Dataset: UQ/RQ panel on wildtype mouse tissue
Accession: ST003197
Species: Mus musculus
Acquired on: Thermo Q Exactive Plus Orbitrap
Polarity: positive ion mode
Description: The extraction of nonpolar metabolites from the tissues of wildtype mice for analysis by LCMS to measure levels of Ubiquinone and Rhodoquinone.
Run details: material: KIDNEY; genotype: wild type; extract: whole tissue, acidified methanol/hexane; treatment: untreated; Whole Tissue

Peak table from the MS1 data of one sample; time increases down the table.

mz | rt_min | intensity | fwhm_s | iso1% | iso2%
986.442 | 9.94 | 1.0e5 | 3 | - | -
992.399 | 9.94 | 8.5e4 | 2 | - | -
792.995 | 9.94 | 7.4e4 | 3 | - | -
867.458 | 9.94 | 6.2e4 | 1 | - | -
984.443 | 9.94 | 9.2e4 | 2 | - | -
965.478 | 9.94 | 5.9e4 | 2 | - | -
828.436 | 9.95 | 2.5e5 | 11 | - | -
815.710 | 9.95 | 1.7e5 | 6 | - | -
886.570 | 9.95 | 1.3e5 | 3 | - | -
881.507 | 9.95 | 1.0e5 | 1 | - | -
631.559 | 9.95 | 6.2e4 | 1 | - | -
784.579 | 9.95 | 2.9e5 | 9 | - | -
831.427 | 9.95 | 1.4e5 | 11 | - | -
815.546 | 9.95 | 1.2e5 | 1 | - | -
969.400 | 9.95 | 8.1e4 | 1 | - | -
761.010 | 9.95 | 6.5e4 | 2 | - | -
815.687 | 9.95 | 1.5e5 | 2 | - | -
795.587 | 9.95 | 1.0e5 | 1 | - | -
935.435 | 9.95 | 8.1e4 | 1 | - | -
779.988 | 9.95 | 7.2e4 | 7 | - | -
987.426 | 9.95 | 7.1e4 | 4 | - | -
858.434 | 9.95 | 7.1e4 | 2 | - | -
925.508 | 9.95 | 6.8e4 | 1 | 76 | -
862.617 | 9.95 | 6.0e4 | 1 | - | -
813.674 | 9.96 | 1.0e5 | 4 | - | -
890.433 | 9.96 | 8.2e4 | 1 | - | -
826.019 | 9.96 | 6.3e4 | 4 | - | -
864.590 | 9.96 | 5.9e4 | 5 | - | -
966.482 | 9.96 | 6.2e4 | 1 | - | -
814.667 | 9.96 | 1.2e5 | 2 | - | -
965.495 | 9.96 | 6.7e4 | 1 | - | -
805.500 | 9.96 | 6.6e4 | 1 | - | -
648.465 | 9.97 | 5.7e4 | 3 | - | -
857.759 | 9.97 | 7.0e4 | 16 | - | -
820.451 | 9.98 | 5.8e4 | 3 | - | -
802.469 | 9.98 | 1.2e5 | 6 | - | -
792.995 | 9.98 | 5.8e4 | 3 | - | -
803.491 | 9.98 | 1.1e5 | 9 | - | -
857.542 | 9.98 | 7.0e4 | 1 | - | -
711.522 | 9.98 | 6.1e4 | 15 | - | -
883.774 | 9.98 | 5.8e4 | 12 | - | -
834.597 | 9.99 | 2.4e5 | 2 | - | -
747.582 | 9.99 | 1.3e5 | 13 | - | -
879.745 | 9.99 | 6.4e4 | 4 | - | -
944.570 | 9.99 | 1.5e5 | 0 | - | -
906.489 | 9.99 | 1.1e5 | 2 | - | -
835.621 | 9.99 | 8.5e4 | 1 | - | -
880.452 | 9.99 | 7.4e4 | 1 | - | -
860.546 | 9.99 | 1.6e5 | 12 | - | -
862.539 | 9.99 | 1.0e5 | 4 | - | -
900.554 | 9.99 | 7.0e4 | 3 | - | -
886.559 | 10.00 | 1.6e5 | 4 | - | -
854.572 | 10.00 | 1.2e5 | 1 | - | -
918.552 | 10.00 | 7.6e4 | 1 | - | -
820.441 | 10.00 | 5.7e4 | 3 | - | -
913.567 | 10.00 | 8.3e4 | 21 | - | -
771.541 | 10.00 | 2.2e5 | 1 | - | -
940.523 | 10.00 | 7.7e4 | 1 | - | -
811.602 | 10.01 | 1.8e5 | 1 | - | -
795.527 | 10.01 | 1.6e5 | 2 | - | -
906.480 | 10.01 | 1.2e5 | 2 | - | -
800.548 | 10.01 | 7.6e4 | 2 | - | -
898.530 | 10.01 | 5.8e4 | 1 | - | -
857.517 | 10.01 | 1.5e5 | 4 | - | -
939.464 | 10.01 | 5.8e4 | 7 | - | -
866.439 | 10.01 | 1.4e5 | 6 | - | -
906.504 | 10.01 | 1.2e5 | 1 | - | -
685.437 | 10.01 | 9.9e4 | 4 | - | -
882.520 | 10.02 | 2.1e5 | 4 | - | -
905.526 | 10.02 | 1.7e5 | 2 | - | -
929.498 | 10.02 | 9.5e4 | 2 | - | -
877.463 | 10.02 | 6.8e4 | 2 | - | -
879.483 | 10.02 | 6.6e4 | 2 | - | -
919.501 | 10.02 | 5.9e4 | 3 | - | -
920.459 | 10.02 | 1.1e5 | 3 | - | -
935.573 | 10.02 | 7.9e4 | 4 | - | -
931.530 | 10.02 | 2.9e5 | 3 | 53 | -
852.457 | 10.02 | 1.8e5 | 2 | 42 | -
903.471 | 10.02 | 1.5e5 | 2 | - | -
944.437 | 10.02 | 1.3e5 | 2 | 55 | -
872.527 | 10.02 | 6.5e4 | 3 | - | -
815.530 | 10.02 | 2.2e5 | 4 | - | -
880.495 | 10.02 | 1.5e5 | 2 | - | -
876.460 | 10.02 | 1.5e5 | 1 | - | -
943.487 | 10.02 | 6.4e4 | 9 | - | -
846.473 | 10.02 | 6.1e4 | 5 | 71 | -
810.490 | 10.02 | 2.0e5 | 3 | 46 | -
727.564 | 10.03 | 2.2e5 | 5 | - | -
856.513 | 10.03 | 9.8e4 | 1 | - | -
970.460 | 10.03 | 9.1e4 | 2 | 86 | -
868.462 | 10.03 | 6.8e4 | 4 | - | -
771.534 | 10.03 | 2.7e5 | 3 | - | -
886.420 | 10.03 | 6.9e4 | 2 | - | -
921.469 | 10.03 | 6.6e4 | 1 | - | -
870.462 | 10.03 | 6.6e4 | 3 | 84 | -
850.558 | 10.03 | 6.3e4 | 2 | - | -
820.561 | 10.03 | 5.9e4 | 1 | - | -
892.444 | 10.03 | 1.0e5 | 3 | - | -
902.816 | 10.03 | 7.5e4 | 1 | - | -
864.451 | 10.03 | 6.7e4 | 2 | - | -
